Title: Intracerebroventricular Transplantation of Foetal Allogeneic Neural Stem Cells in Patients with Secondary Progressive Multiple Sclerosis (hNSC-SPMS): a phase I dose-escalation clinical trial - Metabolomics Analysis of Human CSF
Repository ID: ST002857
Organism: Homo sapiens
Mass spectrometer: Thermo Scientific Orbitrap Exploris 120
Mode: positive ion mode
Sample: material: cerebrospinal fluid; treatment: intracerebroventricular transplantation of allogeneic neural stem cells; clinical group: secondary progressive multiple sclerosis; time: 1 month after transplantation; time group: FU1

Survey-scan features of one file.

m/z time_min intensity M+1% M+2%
644.495 2.62 1.0e5 48 -
556.156 2.62 9.2e4 56 -
674.463 2.62 7.4e4 - -
229.141 2.62 5.6e4 - -
113.071 2.63 6.4e5 - -
711.128 2.63 6.2e5 59 40
355.070 2.63 6.2e5 - -
83.060 2.63 5.9e5 - -
124.087 2.63 5.9e5 - -
613.148 2.63 4.1e5 51 31
657.112 2.63 2.5e5 - -
373.081 2.63 2.0e5 - -
87.092 2.63 1.8e5 - -
658.206 2.63 1.6e5 - -
651.104 2.63 1.5e5 - -
356.069 2.63 1.4e5 - -
101.071 2.63 1.4e5 - -
706.173 2.63 1.1e5 - -
645.093 2.63 8.7e4 - -
225.043 2.63 8.5e4 - -
154.990 2.63 8.3e4 - -
629.098 2.63 8.1e4 52 24
653.102 2.63 6.8e4 - -
660.110 2.63 6.1e4 - -
513.108 2.63 5.5e4 - -
108.068 2.63 4.9e4 - -
703.118 2.63 4.6e4 - -
581.077 2.63 3.8e4 - -
102.128 2.63 2.8e5 - -
121.966 2.63 2.1e5 - -
705.212 2.63 1.2e5 - -
577.106 2.63 9.0e4 47 59
572.151 2.63 8.2e4 43 -
100.112 2.63 6.7e4 - -
383.204 2.63 5.9e4 - -
105.954 2.63 5.8e4 - -
605.424 2.64 3.8e5 35 7
423.308 2.64 2.1e5 25 -
600.468 2.64 2.0e5 38 -
89.507 2.64 1.4e5 - -
599.088 2.64 7.3e4 30 -
109.023 2.64 3.8e4 - -
637.109 2.64 4.9e5 48 39
783.167 2.64 4.0e5 67 46
713.107 2.64 3.5e5 61 39
632.154 2.64 1.7e5 - -
554.176 2.64 1.7e5 46 31
778.212 2.64 7.7e4 71 -
562.129 2.64 5.7e4 - -
737.502 2.64 4.2e4 - -
727.275 2.65 6.5e5 36 10
700.314 2.65 6.4e5 41 -
556.442 2.65 3.4e5 32 -
795.262 2.65 1.7e5 43 -
682.364 2.65 1.7e5 43 -
863.250 2.65 1.3e5 28 -
593.158 2.65 1.1e5 57 -
931.236 2.65 9.4e4 - -
519.139 2.65 6.9e4 - -
313.274 2.65 6.8e4 - -
668.177 2.65 5.0e4 - -
710.395 2.65 4.6e4 - -
655.133 2.65 4.5e4 - -
512.416 2.65 4.7e5 32 -
649.125 2.65 2.0e5 53 41
656.227 2.65 1.2e5 54 29
611.168 2.65 8.9e4 43 -
701.138 2.65 6.8e4 48 26
712.165 2.65 5.5e4 - -
934.203 2.65 1.9e5 49 26
725.142 2.65 4.6e4 - -
613.148 2.66 4.0e5 - -
658.206 2.66 2.1e5 52 -
615.144 2.66 1.2e5 - -
706.210 2.66 5.9e4 - -
657.112 2.66 3.5e5 45 30
651.104 2.66 3.2e5 53 42
158.096 2.66 1.1e5 - -
103.956 2.66 9.6e4 - -
725.099 2.66 7.6e4 - -
926.249 2.67 9.0e4 - -
435.203 2.67 7.0e4 - -
118.123 2.67 4.4e4 - -
113.071 2.67 6.8e5 - -
548.301 2.67 5.9e5 31 6
468.390 2.67 4.9e5 29 -
931.205 2.67 4.7e5 87 73
128.118 2.67 3.9e5 - -
87.092 2.67 3.3e5 - -
126.103 2.67 2.7e5 - -
424.363 2.67 2.3e5 23 -
380.337 2.67 2.0e5 22 -
912.198 2.67 2.0e5 - -
110.071 2.67 1.9e5 - -
101.071 2.67 1.6e5 - -
914.196 2.67 1.4e5 - -
762.181 2.67 1.2e5 75 43
153.113 2.67 1.1e5 - -
767.136 2.67 1.1e5 70 48
927.250 2.67 1.0e5 57 39
